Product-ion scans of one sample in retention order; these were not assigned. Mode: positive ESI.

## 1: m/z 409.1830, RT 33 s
409.183(100), 407.187(11),
369.083(1)

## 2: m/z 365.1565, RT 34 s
365.157(100), 363.163(21),
305.158(1), 363.076(1),
118.025(1), 148.082(1),
359.247(1), 182.098(1),
337.062(1), 212.097(1),
137.061(1), 363.117(1),
231.086(1), 93.883(1)

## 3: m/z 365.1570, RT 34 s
365.157(100), 363.162(18),
305.152(1), 120.044(1),
214.082(1), 279.036(1),
198.089(1), 182.975(1),
197.093(1), 233.073(1),
137.063(1), 317.063(1),
135.080(1), 271.112(1)

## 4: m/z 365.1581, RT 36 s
365.158(100), 363.161(16),
281.151(1), 329.175(1),
130.087(1), 311.162(1),
237.104(1), 348.164(1),
305.155(1), 250.044(1)

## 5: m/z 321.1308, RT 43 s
321.130(100), 319.136(64),
173.130(13), 303.131(4),
318.203(3), 158.079(3),
236.003(3), 275.979(3),
249.164(3), 204.076(3),
156.085(3), 185.075(3),
176.073(3), 262.141(3)

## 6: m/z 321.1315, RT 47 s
319.135(100), 321.132(88),
86.098(9), 261.129(9),
183.114(5), 216.105(5),
211.096(4), 263.112(4),
281.038(4), 131.084(4),
136.112(4), 304.138(4),
209.105(4), 229.114(4)

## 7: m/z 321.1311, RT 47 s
319.135(100), 321.132(96),
304.142(8), 261.126(7),
109.981(6), 83.050(6),
139.087(6), 172.121(6),
303.147(5), 132.101(5),
174.137(5), 120.938(5),
135.051(5), 160.046(5)

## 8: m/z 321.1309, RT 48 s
319.137(100), 321.133(82),
213.077(7), 171.139(7),
237.009(6), 277.093(6),
163.030(5), 235.044(5),
172.132(5), 267.045(4),
154.125(4), 256.029(4),
274.043(4), 261.133(4)

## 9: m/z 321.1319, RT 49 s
319.135(100), 321.132(67),
173.131(13), 319.179(12),
174.111(9), 251.096(8),
284.256(8), 166.054(8),
182.046(7), 189.084(7),
230.008(7), 273.032(7),
187.009(6), 228.001(6)

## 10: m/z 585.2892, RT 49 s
585.284(100), 583.292(20),
437.234(5), 583.197(5),
303.087(4), 577.962(3),
241.030(3), 381.029(3),
87.042(3), 192.101(3),
403.131(3), 533.177(3),
182.101(3), 333.011(3)

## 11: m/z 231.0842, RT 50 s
231.086(100), 86.095(60),
185.171(10), 87.101(9),
212.078(8), 109.064(8),
215.097(8), 185.108(7),
222.098(7), 188.159(7),
100.074(7), 154.088(6),
149.087(6), 220.009(6)

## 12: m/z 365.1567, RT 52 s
365.158(100), 363.162(72),
363.113(14), 234.125(14),
345.150(13), 331.204(12),
299.085(11), 295.019(10),
216.797(9), 126.069(9),
122.035(9), 160.913(9),
332.101(8), 168.067(8)

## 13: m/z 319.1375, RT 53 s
319.136(100), 205.085(21),
317.096(20), 257.132(18),
162.123(17), 232.027(17),
199.172(16), 233.926(16),
188.052(15), 169.041(15),
198.000(15), 273.002(15),
161.089(14), 154.942(14)

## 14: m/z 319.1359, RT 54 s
319.136(100), 173.131(15),
86.097(14), 102.056(14),
148.067(13), 143.118(13),
147.108(12), 243.962(12),
259.249(11), 317.175(11),
309.115(10), 203.133(10),
299.158(10), 138.062(9)

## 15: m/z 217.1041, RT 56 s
217.105(100), 204.069(16),
171.044(10), 186.125(10),
97.097(9), 175.008(9),
83.083(8), 205.936(8),
153.129(7), 161.965(7),
189.063(7), 118.063(7),
121.063(7), 157.069(7)

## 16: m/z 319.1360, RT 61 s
132.102(100), 203.138(88),
176.047(75), 267.136(72),
81.070(69), 163.041(67),
130.084(65), 241.265(64),
261.141(64), 177.074(62),
189.082(61), 275.159(61),
102.052(54), 199.081(54)

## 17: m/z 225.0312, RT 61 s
202.012(100), 159.972(67),
192.005(47), 210.011(43),
97.968(37), 90.946(32),
179.005(31), 179.087(27),
81.068(26), 124.029(26),
187.050(25), 141.952(24),
151.152(24), 159.922(24)

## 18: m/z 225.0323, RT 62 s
202.015(100), 179.001(47),
113.964(36), 197.006(34),
115.977(25), 159.968(25),
89.966(19), 147.046(19),
207.174(17), 108.958(16),
218.016(16), 160.980(16),
151.089(15), 74.952(14)

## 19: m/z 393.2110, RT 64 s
393.209(100), 347.190(17),
149.026(6), 373.202(5),
365.200(4), 391.090(4),
233.137(3), 231.143(3),
230.133(3), 291.904(3),
306.031(3), 330.039(3),
131.049(3), 183.997(3)

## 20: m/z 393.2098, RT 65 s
393.212(100), 347.204(16),
329.178(15), 202.054(9),
211.103(8), 241.050(8),
257.073(8), 149.018(8),
309.174(7), 174.978(7),
368.202(7), 194.067(7),
279.070(7), 171.979(6)

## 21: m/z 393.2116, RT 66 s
393.212(100), 347.186(20),
391.211(16), 391.161(15),
149.024(14), 353.031(12),
147.086(9), 231.155(9),
371.197(8), 228.053(7),
355.672(7), 214.042(7),
244.136(7), 135.059(7)

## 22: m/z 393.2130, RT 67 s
393.207(100), 149.021(13),
347.186(11), 167.034(6),
373.198(5), 391.202(4),
357.166(4), 263.025(4),
355.185(4), 230.133(4),
357.200(4), 365.195(3),
279.158(3), 133.096(3)

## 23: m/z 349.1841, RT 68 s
349.180(100), 227.199(9),
188.069(7), 140.111(7),
292.103(7), 329.186(6),
132.104(6), 331.175(6),
173.136(5), 189.123(5),
213.158(5), 238.108(5),
122.057(4), 220.094(4)

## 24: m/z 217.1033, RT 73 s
217.105(100), 144.081(13),
128.108(12), 186.934(10),
170.984(9), 176.025(8),
160.973(8), 86.094(7),
86.973(7), 142.087(6),
126.053(6), 129.110(6),
149.980(6), 155.079(6)

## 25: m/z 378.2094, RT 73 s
355.194(100), 353.184(48),
335.167(38), 188.072(32),
354.193(22), 358.199(22),
375.225(21), 165.977(19),
152.026(17), 336.177(17),
198.005(17), 251.114(17),
77.035(15), 253.071(15)

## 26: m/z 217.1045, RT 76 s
217.103(100), 121.062(11),
212.953(9), 175.086(8),
156.107(8), 177.042(8),
199.095(8), 74.976(7),
171.091(7), 128.108(6),
188.997(6), 176.038(6),
172.131(5), 198.182(5)

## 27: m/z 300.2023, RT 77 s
283.177(100), 257.247(46),
89.060(40), 177.112(38),
253.251(31), 258.247(31),
157.137(26), 205.184(21),
267.048(21), 137.049(20),
264.086(20), 152.108(20),
103.076(19), 208.957(18)

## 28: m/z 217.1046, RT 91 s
217.105(100), 108.958(20),
181.135(20), 195.013(19),
83.049(16), 196.993(16),
160.108(15), 149.008(14),
170.100(14), 86.094(14),
115.977(13), 165.977(13),
144.081(12), 199.085(12)

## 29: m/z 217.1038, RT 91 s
217.107(100), 202.142(20),
165.053(19), 176.095(17),
144.078(16), 123.080(14),
200.107(14), 108.078(14),
153.096(14), 194.104(12),
199.090(12), 154.049(12),
103.055(11), 189.040(11)

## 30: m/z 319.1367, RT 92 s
319.134(100), 256.114(15),
143.115(14), 190.992(14),
197.986(13), 166.035(13),
317.296(13), 236.022(12),
248.906(12), 192.118(11),
141.060(11), 254.007(11),
231.995(11), 79.052(11)

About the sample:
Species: Homo sapiens
Acquired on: maXis
Preparation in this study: Fecal samples extracted with ethanol; C18 reversed-phase UPLC on a Bruker maXis Impact, positive-mode LC-MS/MS.
Study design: Fecal samples from American Gut Project participants, a subset chosen for high or low plant consumption.
Run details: material: feces; method: C18 RP-UPLC, Bruker maXis Impact, positive mode; extract: ethanol
Dataset: AGP high/low plant consumption subset
MassIVE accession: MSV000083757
